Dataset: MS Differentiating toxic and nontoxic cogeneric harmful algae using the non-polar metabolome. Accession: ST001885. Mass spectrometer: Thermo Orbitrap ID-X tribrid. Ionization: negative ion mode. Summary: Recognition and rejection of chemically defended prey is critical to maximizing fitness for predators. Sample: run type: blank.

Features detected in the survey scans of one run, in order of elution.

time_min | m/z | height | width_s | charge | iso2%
10.92 | 753.852 | 5.7e4 | 14 | - | -
10.93 | 659.071 | 9.1e4 | 145 | - | -
10.93 | 617.024 | 6.0e4 | 29 | - | -
10.93 | 733.029 | 5.7e4 | 55 | - | -
10.93 | 385.939 | 5.1e4 | 18 | - | -
10.93 | 295.001 | 5.0e4 | 16 | - | -
10.93 | 339.007 | 4.9e4 | 9 | - | -
10.93 | 683.032 | 4.7e4 | 52 | - | -
10.93 | 647.859 | 4.7e4 | 24 | - | -
10.93 | 262.995 | 4.5e4 | 7 | - | -
10.93 | 635.014 | 4.4e4 | 8 | - | -
10.93 | 723.063 | 4.2e4 | 5 | - | -
10.94 | 213.015 | 6.0e4 | 111 | - | -
10.95 | 232.985 | 5.3e4 | 7 | - | -
10.95 | 356.998 | 4.2e4 | 3 | - | -
10.95 | 344.997 | 4.0e4 | 4 | - | -
10.96 | 351.008 | 5.2e4 | 33 | - | -
10.96 | 468.993 | 4.2e4 | 32 | - | -
10.96 | 727.039 | 4.2e4 | 11 | - | -
10.96 | 761.061 | 4.2e4 | 7 | - | -
10.96 | 690.879 | 6.0e4 | 4 | - | -
10.97 | 545.043 | 4.5e4 | 5 | - | -
10.97 | 807.046 | 4.1e4 | 27 | - | -
10.97 | 615.008 | 4.1e4 | 45 | - | -
10.98 | 559.020 | 5.0e4 | 52 | - | -
10.98 | 212.998 | 4.6e4 | 8 | - | -
10.98 | 386.989 | 4.3e4 | 8 | - | -
10.98 | 757.049 | 4.0e4 | 32 | - | -
10.99 | 693.034 | 5.0e4 | 27 | - | -
10.99 | 339.008 | 4.9e4 | 6 | - | -
10.99 | 356.998 | 4.8e4 | 3 | - | -
10.99 | 748.837 | 4.6e4 | 9 | - | -
10.99 | 595.038 | 4.1e4 | 17 | - | -
11.00 | 341.145 | 4.9e4 | 46 | - | -
11.00 | 830.761 | 4.4e4 | 13 | - | -
11.01 | 401.005 | 5.6e4 | 32 | - | -
11.01 | 563.032 | 4.8e4 | 7 | - | -
11.01 | 262.995 | 4.5e4 | 4 | - | -
11.01 | 495.009 | 4.1e4 | 12 | - | -
11.01 | 483.045 | 4.0e4 | 7 | - | -
11.02 | 173.436 | 7.5e4 | 29 | - | -
11.02 | 581.022 | 6.0e4 | 31 | - | -
11.02 | 747.045 | 4.9e4 | 23 | - | -
11.02 | 764.771 | 4.7e4 | 9 | - | -
11.02 | 753.852 | 4.6e4 | 5 | - | -
11.02 | 579.872 | 4.4e4 | 21 | - | -
11.02 | 725.043 | 4.4e4 | 18 | - | -
11.02 | 1112.740 | 4.2e4 | 10 | - | -
11.04 | 284.997 | 4.9e4 | 29 | - | -
11.04 | 490.995 | 4.7e4 | 22 | - | -
11.04 | 685.106 | 4.6e4 | 13 | - | -
11.04 | 832.758 | 4.5e4 | 6 | - | -
11.04 | 380.999 | 4.3e4 | 11 | - | -
11.04 | 1132.798 | 4.2e4 | 14 | - | -
11.05 | 740.846 | 5.2e4 | 55 | - | -
11.05 | 481.030 | 4.4e4 | 12 | - | -
11.07 | 471.009 | 4.8e4 | 38 | - | -
11.07 | 561.121 | 4.6e4 | 63 | - | -
11.07 | 978.762 | 4.4e4 | 16 | - | -
11.07 | 245.003 | 4.2e4 | 25 | - | -
11.07 | 376.985 | 4.1e4 | 13 | - | -
11.08 | 851.822 | 4.4e4 | 15 | - | -
11.08 | 825.036 | 4.2e4 | 17 | - | -
11.09 | 445.012 | 4.8e4 | 11 | - | -
11.09 | 567.007 | 4.4e4 | 28 | - | -
11.09 | 641.123 | 4.3e4 | 17 | - | -
11.09 | 741.054 | 4.3e4 | 14 | - | -
11.09 | 368.979 | 4.1e4 | 7 | - | -
11.09 | 793.067 | 4.0e4 | 11 | - | -
11.09 | 641.023 | 4.6e4 | 13 | - | -
11.09 | 305.003 | 4.4e4 | 57 | - | -
11.09 | 679.057 | 4.3e4 | 28 | - | -
11.09 | 1765.953 | 4.2e4 | 12 | - | -
11.10 | 842.787 | 8.3e4 | 72 | - | -
11.10 | 339.007 | 5.2e4 | 4 | - | -
11.10 | 687.103 | 4.4e4 | 13 | - | -
11.10 | 302.987 | 4.3e4 | 12 | - | -
11.10 | 230.987 | 4.1e4 | 46 | - | -
11.11 | 433.012 | 6.0e4 | 46 | - | -
11.11 | 377.004 | 4.2e4 | 16 | - | -
11.11 | 509.025 | 4.2e4 | 20 | - | -
11.11 | 399.026 | 4.2e4 | 6 | - | -
11.12 | 383.014 | 5.8e4 | 10 | - | -
11.12 | 351.008 | 5.1e4 | 4 | - | -
11.12 | 823.058 | 5.0e4 | 6 | - | -
11.12 | 725.043 | 4.9e4 | 34 | - | -
11.12 | 367.019 | 4.3e4 | 18 | - | -
11.12 | 379.000 | 4.1e4 | 60 | - | -
11.13 | 348.992 | 6.9e4 | 12 | - | -
11.13 | 503.015 | 4.4e4 | 7 | - | -
11.14 | 716.841 | 1.1e5 | 91 | - | -
11.14 | 680.850 | 6.0e4 | 7 | - | -
11.14 | 312.992 | 5.9e4 | 55 | - | -
11.14 | 449.023 | 5.4e4 | 44 | - | -
11.14 | 593.042 | 4.9e4 | 16 | - | -
11.14 | 605.004 | 4.7e4 | 9 | - | -
11.14 | 305.023 | 4.2e4 | 30 | - | -
11.15 | 623.113 | 9.4e4 | 98 | - | -
11.15 | 599.013 | 5.4e4 | 56 | - | -
11.15 | 398.990 | 4.0e4 | 7 | - | -
